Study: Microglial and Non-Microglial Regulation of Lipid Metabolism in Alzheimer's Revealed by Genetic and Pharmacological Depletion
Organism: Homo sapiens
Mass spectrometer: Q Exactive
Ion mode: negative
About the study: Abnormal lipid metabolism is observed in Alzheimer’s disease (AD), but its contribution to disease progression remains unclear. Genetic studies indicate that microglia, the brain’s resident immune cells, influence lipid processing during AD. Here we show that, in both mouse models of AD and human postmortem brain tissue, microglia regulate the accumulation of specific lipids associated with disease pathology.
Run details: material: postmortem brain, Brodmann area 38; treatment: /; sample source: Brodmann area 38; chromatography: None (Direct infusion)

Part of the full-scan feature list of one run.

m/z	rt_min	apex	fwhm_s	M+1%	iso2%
871.618	2.48	1.0e5	10	-	-
580.860	2.48	8.2e4	6	-	-
827.513	2.48	7.8e4	10	-	-
724.426	2.48	7.6e4	6	-	-
702.490	2.48	6.3e4	6	-	-
847.544	2.48	6.0e4	9	-	-
563.499	2.48	5.1e4	4	-	-
943.799	2.48	5.0e4	4	-	-
738.954	2.48	5.0e4	5	-	-
609.483	2.48	4.4e4	7	-	-
759.472	2.49	1.3e5	3	-	-
812.572	2.49	1.2e5	3	-	-
581.868	2.49	1.1e5	4	-	-
783.494	2.49	8.0e4	16	-	-
909.631	2.49	7.5e4	15	-	-
835.169	2.49	7.4e4	5	-	-
876.929	2.49	8.7e4	6	-	-
578.296	2.49	6.7e4	3	-	-
807.566	2.49	2.9e4	4	-	-
564.274	2.51	8.8e4	6	-	-
566.517	2.51	5.8e4	11	-	-
862.600	2.53	1.1e5	5	-	-
839.589	2.53	6.0e4	5	-	-
766.389	2.53	5.1e4	5	-	-
829.572	2.53	4.3e4	5	-	-
581.366	2.54	1.2e5	11	-	-
746.504	2.54	1.2e5	4	-	-
616.860	2.54	1.0e5	3	-	-
591.760	2.54	8.6e4	4	-	-
749.525	2.55	1.4e5	8	-	-
776.491	2.56	3.9e4	5	-	-
863.602	2.56	3.9e4	4	-	-
729.009	2.56	8.5e4	14	-	-
700.981	2.57	7.1e4	4	-	-
748.494	2.57	6.8e4	7	-	-
833.874	2.57	6.5e4	5	-	-
751.520	2.57	4.5e4	4	-	-
788.300	2.57	3.6e4	4	-	-
792.509	2.58	6.1e4	7	-	-
868.513	2.59	6.3e4	9	-	-
761.545	2.59	5.6e4	6	-	-
660.949	2.59	4.7e4	5	-	-
738.953	2.59	3.7e4	6	-	-
810.559	2.60	1.3e5	3	-	-
834.784	2.60	1.0e5	4	-	-
896.557	2.60	6.9e4	8	-	-
563.495	2.60	6.2e4	4	-	-
797.510	2.60	6.1e4	10	-	-
891.594	2.60	5.5e4	5	-	-
607.381	2.61	1.4e5	5	-	-
854.574	2.61	1.2e5	6	-	-
766.509	2.61	1.1e5	3	-	-
602.514	2.61	7.9e4	6	-	-
827.512	2.61	7.7e4	7	-	-
845.602	2.61	7.3e4	5	-	-
629.366	2.61	7.2e4	5	-	-
892.923	2.61	6.7e4	4	-	-
863.649	2.61	6.5e4	9	-	-
726.940	2.61	6.1e4	6	-	-
834.468	2.62	1.3e5	10	-	-
834.264	2.62	1.2e5	5	56	-
878.489	2.62	1.1e5	4	59	-
843.530	2.62	1.1e5	13	-	-
572.476	2.62	1.1e5	4	-	-
778.531	2.62	7.5e4	9	-	-
736.387	2.62	7.1e4	2	-	-
996.554	2.62	6.9e4	7	-	-
696.599	2.62	5.8e4	5	-	-
558.309	2.62	5.3e4	2	-	-
861.633	2.63	1.2e5	3	-	-
616.358	2.63	1.2e5	3	-	-
970.931	2.63	8.1e4	5	-	-
885.585	2.66	1.5e5	3	-	-
860.585	2.66	6.5e4	13	-	-
700.981	2.67	1.3e5	4	-	-
862.601	2.67	1.2e5	5	-	-
843.508	2.67	1.1e5	6	-	-
724.426	2.67	9.7e4	4	-	-
980.559	2.67	9.6e4	9	-	-
586.309	2.67	7.8e4	4	-	-
746.527	2.67	7.5e4	5	75	-
578.269	2.67	6.7e4	3	-	-
702.509	2.68	7.5e4	6	-	-
811.561	2.69	1.4e5	4	-	-
974.778	2.69	1.2e5	11	-	-
806.563	2.69	1.1e5	6	-	-
974.823	2.69	1.1e5	4	-	-
760.941	2.69	1.0e5	7	-	-
847.636	2.69	1.0e5	6	-	-
898.500	2.69	1.0e5	7	-	-
906.513	2.69	9.7e4	4	-	-
681.467	2.69	9.3e4	4	-	-
731.989	2.69	9.0e4	6	-	-
721.515	2.69	9.0e4	9	-	-
833.876	2.69	8.9e4	5	-	-
865.605	2.69	7.9e4	10	-	-
588.501	2.69	7.8e4	5	-	-
665.433	2.69	7.8e4	6	-	-
890.576	2.69	7.6e4	4	-	-
712.434	2.69	7.5e4	8	-	-
828.506	2.69	6.9e4	4	-	-
892.922	2.69	6.9e4	3	-	-
680.569	2.69	6.3e4	4	-	-
776.935	2.69	5.4e4	12	-	-
816.525	2.70	1.5e5	9	-	-
794.499	2.70	1.3e5	14	-	-
824.570	2.70	1.2e5	4	-	-
866.512	2.70	1.2e5	4	-	-
582.278	2.70	1.1e5	3	-	-
601.491	2.70	9.4e4	12	-	-
875.604	2.70	9.4e4	3	-	-
616.860	2.70	7.8e4	6	-	-
921.841	2.70	1.0e5	6	-	-
582.373	2.70	8.9e4	5	-	-
716.517	2.70	6.4e4	6	-	-
726.940	2.70	5.6e4	4	-	-
796.509	2.71	1.5e5	8	-	-
828.569	2.71	1.3e5	9	-	-
587.366	2.71	1.2e5	7	-	-
772.478	2.71	1.0e5	4	101	-
701.989	2.71	1.0e5	4	-	-
917.531	2.71	9.9e4	6	-	-
792.929	2.71	7.5e4	4	-	-
631.467	2.71	7.2e4	3	-	-
730.981	2.71	6.5e4	10	-	-
674.478	2.71	6.4e4	17	-	-
768.539	2.71	5.6e4	3	-	-
619.379	2.71	5.3e4	3	-	-
753.515	2.71	3.1e4	5	-	-
777.556	2.72	1.1e5	5	-	-
793.550	2.73	1.2e5	9	-	-
835.172	2.73	6.7e4	4	-	-
799.530	2.74	1.3e5	4	-	-
684.581	2.74	1.2e5	13	-	-
851.518	2.74	1.2e5	9	-	-
764.003	2.74	1.2e5	12	-	-
778.529	2.74	1.1e5	6	-	-
596.386	2.74	1.1e5	4	-	-
651.401	2.74	1.0e5	15	-	-
581.948	2.74	9.0e4	5	-	-
723.450	2.74	7.6e4	12	-	-
683.495	2.74	7.4e4	5	-	-
761.545	2.74	6.9e4	4	-	-
723.489	2.75	8.9e4	9	-	-
629.366	2.75	8.8e4	7	-	-
792.509	2.75	6.7e4	6	-	-
710.944	2.77	5.3e4	5	-	-
753.010	2.78	8.8e4	11	-	-
743.481	2.78	8.6e4	3	-	-
861.633	2.78	7.7e4	5	-	-
773.988	2.78	7.1e4	3	-	-
877.620	2.79	1.4e5	7	-	-
792.524	2.79	1.3e5	3	-	-
919.665	2.79	1.2e5	8	-	-
909.632	2.79	1.1e5	5	-	-
665.433	2.79	1.1e5	5	-	-
588.501	2.79	1.1e5	5	-	-
700.478	2.79	1.1e5	10	-	-
588.488	2.79	1.0e5	7	-	-
834.785	2.79	1.0e5	8	69	-
854.489	2.79	1.0e5	7	-	-
730.496	2.79	1.0e5	6	-	-
773.546	2.79	1.0e5	7	-	-
783.494	2.79	9.3e4	16	-	-
898.646	2.79	8.3e4	5	-	-
977.541	2.79	7.5e4	6	-	-
678.619	2.79	7.0e4	6	-	-
558.309	2.79	6.2e4	4	-	-
892.637	2.80	1.4e5	5	-	-
781.512	2.80	1.3e5	7	-	-
581.366	2.80	1.2e5	7	73	-
572.476	2.80	1.0e5	6	-	-
845.639	2.80	7.6e4	6	-	-
602.514	2.80	6.5e4	4	-	-
878.489	2.81	1.3e5	7	-	-
591.759	2.81	7.0e4	6	-	-
774.996	2.81	6.8e4	4	-	-
678.390	2.81	6.6e4	5	-	-
827.556	2.82	1.0e5	6	-	-
860.934	2.82	9.9e4	6	-	-
678.467	2.82	9.6e4	8	-	-
839.589	2.82	9.0e4	8	-	-
578.439	2.82	8.7e4	10	-	-
936.929	2.82	8.7e4	6	-	-
892.479	2.82	8.3e4	4	-	-
992.915	2.82	8.1e4	10	-	-
863.649	2.82	8.1e4	12	-	-
872.565	2.82	7.1e4	16	-	-
847.636	2.82	6.9e4	6	-	-
751.521	2.82	6.4e4	13	-	-
768.540	2.82	3.2e4	5	-	-
698.966	2.83	1.1e5	7	-	-
772.478	2.83	1.0e5	7	-	-
764.506	2.83	8.1e4	3	-	-
797.509	2.83	5.2e4	4	-	-
756.511	2.83	7.0e4	12	-	-
572.303	2.84	1.5e5	7	-	-
595.883	2.84	1.4e5	11	-	-
559.467	2.84	1.3e5	14	47	-
580.860	2.84	9.1e4	6	-	-
868.513	2.84	7.8e4	6	-	-
813.576	2.84	6.0e4	4	-	-
807.567	2.84	6.0e4	6	-	-
767.480	2.84	6.0e4	4	-	-
608.470	2.84	5.3e4	3	-	-
772.981	2.85	8.4e4	9	112	-
917.531	2.85	7.8e4	5	-	-
564.274	2.85	6.2e4	7	-	-
629.541	2.86	1.5e5	3	-	-
722.508	2.86	1.3e5	3	-	-
614.751	2.86	1.3e5	10	-	-
973.774	2.86	1.3e5	2	-	-
744.510	2.86	1.3e5	8	-	-
834.262	2.86	1.3e5	14	-	-
582.373	2.86	1.2e5	7	-	-
701.487	2.86	1.2e5	3	81	-
822.573	2.86	1.1e5	9	-	-
730.480	2.86	1.1e5	6	-	-
916.492	2.86	1.1e5	8	-	-
759.494	2.86	1.1e5	7	-	-
702.509	2.86	1.1e5	7	-	-
759.472	2.86	1.1e5	7	129	-
715.468	2.86	1.0e5	6	-	-
797.542	2.86	1.0e5	3	-	-
906.514	2.86	9.8e4	4	-	-
719.485	2.86	9.6e4	4	-	-
766.564	2.86	7.6e4	5	-	-
879.492	2.86	7.3e4	9	-	-
938.824	2.86	6.6e4	5	-	-
697.958	2.86	6.6e4	5	-	-
678.237	2.86	6.3e4	13	-	-
860.585	2.86	5.6e4	5	-	-
665.229	2.86	4.9e4	2	-	-
659.543	2.87	1.3e5	3	-	-
715.500	2.87	1.3e5	4	-	-
587.366	2.87	1.2e5	8	-	-
721.514	2.87	1.2e5	3	-	-
844.635	2.87	1.2e5	3	-	-
899.556	2.87	9.8e4	7	-	-
631.467	2.87	9.1e4	5	-	-
835.566	2.90	9.8e4	4	-	-
776.550	2.90	8.0e4	2	-	-
621.416	2.91	6.4e4	7	-	-
760.533	2.91	5.9e4	4	-	-
822.573	2.93	8.6e4	17	-	-
728.553	2.93	3.9e4	5	-	-
795.566	2.94	1.3e5	2	-	-
587.366	2.94	1.3e5	4	-	-
980.559	2.94	1.3e5	11	-	-
802.509	2.94	1.2e5	7	-	-
759.973	2.94	1.2e5	3	-	-
746.965	2.94	1.1e5	5	-	-
854.489	2.94	1.1e5	13	-	-
942.800	2.94	1.1e5	10	-	-
892.922	2.94	1.0e5	2	-	-
827.513	2.94	9.6e4	5	-	-
709.457	2.94	9.4e4	7	-	-
742.532	2.94	9.3e4	16	-	-
756.511	2.94	9.0e4	3	-	-
833.874	2.94	8.3e4	2	-	-
616.859	2.94	7.8e4	4	-	-
761.545	2.94	7.1e4	5	-	-
746.527	2.94	6.3e4	8	-	-
730.981	2.94	5.6e4	5	-	-
567.530	2.95	1.3e5	4	-	-
700.981	2.95	1.2e5	9	-	-
607.467	2.95	1.2e5	8	-	-
588.488	2.95	1.2e5	3	-	-
718.478	2.95	1.2e5	5	-	-
772.479	2.95	1.1e5	7	-	-
716.517	2.95	1.1e5	8	-	-
765.518	2.95	1.1e5	6	-	-
630.535	2.95	1.1e5	3	-	-
797.542	2.95	1.1e5	7	-	-
996.553	2.95	1.0e5	4	-	-
974.778	2.95	1.0e5	4	-	-
880.601	2.95	9.8e4	4	-	-
731.486	2.95	9.3e4	4	-	-
583.467	2.95	7.7e4	15	-	-
665.218	2.95	7.6e4	6	-	-
578.296	2.95	4.0e4	7	-	-
846.541	2.97	1.1e5	4	77	-
926.924	2.97	1.1e5	4	-	-
865.605	2.97	7.9e4	6	-	-
853.838	2.97	4.8e4	7	-	-
660.948	2.97	4.5e4	6	-	-
727.540	2.97	1.4e5	4	-	-
773.485	2.97	1.3e5	5	-	-
582.278	2.97	1.2e5	2	-	-
834.781	2.97	1.2e5	11	67	-
917.531	2.97	1.1e5	7	-	-
992.915	2.97	1.1e5	6	-	-
582.374	2.97	1.1e5	7	-	-
867.500	2.97	7.6e4	4	-	-
830.585	2.97	6.9e4	5	-	-
558.278	2.97	6.7e4	8	-	-
678.617	2.97	6.4e4	4	-	-
817.528	2.97	5.5e4	8	-	-
701.487	2.98	1.0e5	13	-	-
806.563	2.98	9.8e4	7	-	-
790.495	2.98	9.1e4	14	-	-
835.169	2.98	6.2e4	4	-	-
581.867	2.99	7.1e4	8	-	-
916.609	3.00	6.8e4	6	-	-
776.515	3.00	4.7e4	3	-	-
842.498	3.01	1.1e5	7	-	-
684.581	3.01	1.0e5	5	-	-
619.379	3.01	8.5e4	13	-	-
936.929	3.01	6.7e4	16	-	-
596.385	3.01	6.5e4	7	-	-
747.529	3.01	5.7e4	3	-	-
580.860	3.02	1.2e5	8	-	-
723.450	3.02	8.1e4	9	-	-
751.521	3.02	5.3e4	8	-	-
860.934	3.03	1.1e5	9	-	-
803.535	3.03	7.8e4	7	-	-
591.760	3.03	6.7e4	9	-	-
851.518	3.04	1.0e5	13	-	-
973.829	3.04	8.9e4	3	-	-
778.530	3.04	8.7e4	12	-	-
955.556	3.04	7.4e4	8	-	-
848.630	3.04	7.2e4	7	-	-
828.506	3.04	6.2e4	8	-	-
578.269	3.04	6.1e4	4	-	-
938.825	3.04	5.5e4	4	-	-
769.528	3.04	1.4e5	9	-	-
892.636	3.04	1.4e5	8	-	-
870.938	3.04	5.7e4	15	-	-
674.478	3.04	5.7e4	4	-	-
631.467	3.04	3.2e4	5	-	-
903.598	3.05	1.3e5	9	-	-
870.550	3.05	1.3e5	10	-	-
834.261	3.05	1.2e5	8	48	-
795.566	3.05	1.2e5	10	-	-
741.010	3.05	1.2e5	9	-	-
812.573	3.05	1.1e5	5	-	-
793.550	3.05	1.1e5	10	-	-
974.823	3.05	1.1e5	16	-	-
616.358	3.05	1.0e5	4	-	-
783.494	3.05	9.7e4	6	-	-
678.467	3.05	8.6e4	12	-	-
970.931	3.05	8.5e4	4	-	-
833.876	3.05	8.1e4	5	-	-
719.481	3.05	7.3e4	6	-	-
678.239	3.05	6.7e4	7	-	-
885.259	3.05	6.2e4	6	-	-
752.547	3.05	6.2e4	3	-	-
835.566	3.07	1.4e5	4	-	-
572.476	3.07	1.1e5	13	-	-
681.467	3.07	8.6e4	12	-	-
835.171	3.07	8.3e4	5	-	-
842.925	3.07	7.0e4	7	-	-
845.638	3.07	6.7e4	6	-	-
759.512	3.07	5.5e4	14	-	-
741.514	3.07	4.5e4	4	-	-
896.558	3.07	4.1e4	7	-	-
929.540	3.07	4.0e4	6	-	-
770.946	3.07	3.9e4	4	-	-
580.358	3.08	9.5e4	13	-	-
827.556	3.08	9.0e4	16	-	-
861.633	3.08	8.8e4	6	-	-
743.481	3.08	7.1e4	12	-	-
724.444	3.08	6.7e4	7	-	-
604.860	3.09	1.1e5	10	-	-
702.490	3.09	9.4e4	6	-	-
866.513	3.09	7.5e4	6	-	-
839.589	3.10	9.9e4	12	-	-
729.009	3.10	9.5e4	15	-	-
847.636	3.10	6.5e4	13	-	-
774.495	3.10	5.5e4	4	-	-
847.544	3.11	5.8e4	4	-	-
720.853	3.11	1.1e5	4	-	-
759.494	3.11	1.1e5	6	-	-
833.873	3.11	6.6e4	18	-	-
752.842	3.11	2.8e4	3	-	-
806.563	3.12	7.3e4	3	-	-
602.514	3.12	7.0e4	10	-	-
798.556	3.12	5.6e4	5	-	-
788.573	3.13	1.2e5	8	-	-
617.867	3.13	1.1e5	5	-	-
773.486	3.13	9.4e4	3	-	-
718.981	3.13	7.9e4	5	-	-
748.494	3.14	6.2e4	5	-	-
973.830	3.14	5.5e4	5	-	-
930.662	3.15	4.0e4	5	-	-
776.492	3.16	5.5e4	6	-	-
797.509	3.16	5.2e4	14	-	-
885.586	3.17	1.3e5	5	-	-
812.574	3.17	1.1e5	2	-	-
563.499	3.17	1.0e5	3	-	-
564.274	3.17	8.8e4	6	-	-
588.502	3.17	6.7e4	4	-	-
746.527	3.17	5.9e4	7	-	-
909.626	3.17	5.7e4	3	-	-
746.504	3.18	1.3e5	15	-	-
749.523	3.18	1.3e5	9	-	-
871.618	3.18	8.2e4	6	66	-
799.530	3.18	7.9e4	9	-	-
751.521	3.18	6.5e4	6	-	-
835.785	3.18	5.7e4	15	-	-
